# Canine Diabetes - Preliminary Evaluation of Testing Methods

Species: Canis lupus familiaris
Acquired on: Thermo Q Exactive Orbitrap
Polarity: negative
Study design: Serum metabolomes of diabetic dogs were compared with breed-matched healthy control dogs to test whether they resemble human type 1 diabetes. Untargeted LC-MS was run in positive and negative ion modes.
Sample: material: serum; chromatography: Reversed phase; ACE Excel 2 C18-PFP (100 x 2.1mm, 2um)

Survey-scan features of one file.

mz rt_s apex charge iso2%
266.9448 242 4.0e4 - -
378.9798 242 3.5e4 - -
324.9860 242 3.4e4 - -
256.9737 243 3.4e5 - -
190.9907 243 1.6e5 1 -
92.0066 243 1.4e5 - -
400.9616 243 1.1e5 1 9
210.9676 243 6.5e4 1 -
362.9342 243 6.0e4 - -
203.9831 243 4.6e4 - -
204.9800 244 2.3e5 1 -
250.9865 244 6.6e4 - -
185.0430 244 4.6e4 - -
406.9235 245 1.1e5 1 -
318.9440 245 1.1e5 1 -
153.0227 245 3.5e4 - -
258.9697 245 2.9e4 - -
79.9566 245 1.6e5 - -
109.0288 245 1.3e5 - -
246.9450 245 9.2e4 - -
301.9667 245 5.9e4 - -
220.9756 245 3.8e4 - -
518.9007 245 3.2e4 - -
108.0212 246 6.8e4 - -
324.9613 246 4.1e4 - -
412.9407 247 6.2e4 - -
308.9153 247 3.6e4 - -
328.9583 247 3.5e4 - -
257.9768 249 3.0e4 - -
282.0055 249 2.8e4 - -
260.0232 250 2.4e5 1 -
286.1047 252 3.4e4 - -
284.9175 252 7.1e4 - -
188.0928 253 9.3e4 - -
100.9879 254 1.5e5 - -
88.8990 255 9.9e4 - -
307.9289 256 8.7e4 - -
115.0401 256 5.5e4 - -
89.0766 257 3.8e4 - -
89.0096 257 2.2e5 - -
142.0509 260 7.5e4 - -
92.0066 260 1.5e5 - -
290.9481 260 4.7e4 - -
128.0354 261 5.4e4 - -
88.9009 261 5.2e4 - -
89.0755 262 1.1e5 - -
88.8985 262 7.3e4 - -
216.0876 267 8.4e4 - -
273.0728 267 3.2e4 - -
240.9105 269 7.8e4 - -
180.8996 269 4.9e4 - -
198.9363 271 1.5e5 - -
240.9278 271 1.3e5 - -
92.0066 273 1.4e5 - -
186.9648 275 1.7e5 - -
254.8844 276 2.9e4 - -
224.9627 277 6.4e4 - -
216.9299 277 1.5e5 - -
131.0350 282 3.2e5 1 -
229.9633 282 3.1e4 - -
89.0750 283 1.3e5 - -
222.9470 283 8.9e4 - -
88.9015 284 4.6e4 - -
374.9125 285 5.4e4 - -
172.9702 285 5.5e4 - -
302.8980 285 3.5e4 - -
172.9405 287 2.6e5 - -
424.9201 288 6.7e4 - -
208.9468 289 4.4e4 - -
255.8220 292 6.2e4 - -
92.0066 293 1.3e5 - -
168.8361 293 3.2e4 - -
170.8333 293 3.2e4 - -
382.0989 293 1.9e5 1 -
88.8992 293 9.8e4 - -
117.0557 294 1.8e5 - -
231.9782 294 4.9e4 - -
210.9723 294 3.6e4 - -
195.8110 294 3.1e4 - -
299.9173 295 3.2e4 - -
178.9577 297 8.6e4 - -
232.0284 297 6.2e4 - -
138.9649 297 5.2e4 - -
330.9233 298 4.2e4 - -
440.8852 298 3.2e4 - -
352.9309 303 4.7e4 - -
196.9206 308 9.0e4 - -
203.0561 308 4.9e4 - -
530.8799 308 4.1e4 - -
418.9029 311 2.1e5 - -
256.9009 311 3.4e4 - -
238.8917 311 3.1e4 - -
89.0764 312 8.0e4 - -
88.9653 316 2.3e5 - -
334.9209 316 1.2e5 - -
89.0749 316 8.2e4 - -
340.9371 316 4.3e4 - -
117.0557 317 5.6e4 - -
162.9884 317 4.3e4 - -
180.9990 320 3.5e4 - -
157.9787 320 3.2e4 - -
134.9938 322 2.6e5 - -
235.0822 322 1.8e5 1 -
268.9527 323 6.3e4 - -
286.9333 323 4.5e4 - -
219.9493 323 3.1e4 - -
88.8991 324 8.8e4 - -
313.9460 324 3.2e4 - -
153.0227 324 1.6e5 - -
312.8952 324 4.3e4 - -
89.0100 325 2.4e5 - -
228.9600 326 3.8e5 - -
290.9334 327 3.2e4 - -
230.9756 327 3.7e4 - -
152.9585 328 3.7e4 - -
89.0751 329 1.2e5 - -
146.9612 330 2.8e5 - -
88.9015 330 5.3e4 - -
184.9702 335 3.4e4 - -
174.0407 337 3.1e4 - -
332.0418 337 2.9e4 - -
145.0506 338 5.2e4 - -
310.0602 338 3.2e4 - -
288.0522 339 5.3e4 - -
402.0905 341 4.1e4 - -
302.0661 342 2.8e5 1 29
356.0847 342 8.7e4 - -
266.0895 342 4.6e4 - -
134.0472 343 1.3e5 - -
247.0128 345 4.2e4 - -
185.0431 346 1.2e5 - -
87.0450 346 6.5e4 - -
229.0329 346 2.9e4 - -
89.0754 349 1.0e5 - -
288.0522 351 1.0e5 - -
332.0421 351 4.8e4 - -
174.0407 351 4.4e4 - -
194.0128 351 3.5e4 - -
84.0451 351 3.2e4 - -
164.8360 352 8.1e4 - -
189.9992 352 5.7e4 - -
245.1141 353 1.9e5 1 -
210.9722 353 3.4e4 - -
335.1096 353 3.2e4 - -
267.0734 353 2.8e4 - -
264.0546 354 2.7e5 1 3
299.9175 354 3.2e4 - -
154.0262 354 3.1e4 - -
185.0431 358 2.7e5 - -
247.0130 358 1.0e5 - -
229.0329 358 9.3e4 - -
175.0142 358 7.3e4 - -
291.0036 358 3.8e4 - -
71.0495 358 3.2e4 - -
160.8420 358 2.8e5 - -
162.8391 358 2.7e5 - -
115.0401 358 7.1e4 - -
253.0306 358 2.9e4 - -
316.0784 359 8.1e4 - -
273.1456 359 6.2e4 - -
268.0494 359 3.6e4 - -
92.0250 360 1.3e5 - -
204.0148 360 3.0e4 - -
170.8333 360 3.0e4 - -
187.1090 360 3.0e4 - -
134.0095 360 2.9e4 - -
131.0350 361 2.9e5 1 -
87.0450 361 7.1e4 - -
211.9812 361 5.1e4 - -
310.9323 361 3.8e4 - -
230.0127 362 5.0e4 - -
155.0099 363 7.5e4 - -
118.0146 364 1.8e5 - -
201.0151 364 6.9e4 - -
180.0667 365 3.2e4 - -
246.0731 365 2.6e5 - -
282.0495 365 1.1e5 - -
158.0094 365 8.5e4 - -
149.0090 365 6.8e4 - -
174.0043 365 5.9e4 - -
109.0042 365 3.1e4 - -
379.0507 366 4.4e5 1 -
397.0312 366 3.0e5 - -
269.0893 366 2.8e5 - -
557.1361 366 2.8e5 - -
325.0321 366 1.8e5 - -
148.0252 366 1.4e5 - -
365.0506 366 1.3e5 - -
146.0096 366 1.1e5 - -
403.0482 366 1.1e5 - -
311.0626 366 8.8e4 - -
115.0149 366 7.5e4 - -
115.9990 366 7.5e4 - -
403.0742 366 6.7e4 - -
89.0750 366 6.6e4 - -
327.0295 366 5.7e4 - -
413.0032 366 5.7e4 - -
441.0214 366 5.6e4 - -
465.0187 366 4.9e4 - -
352.0897 366 4.8e4 - -
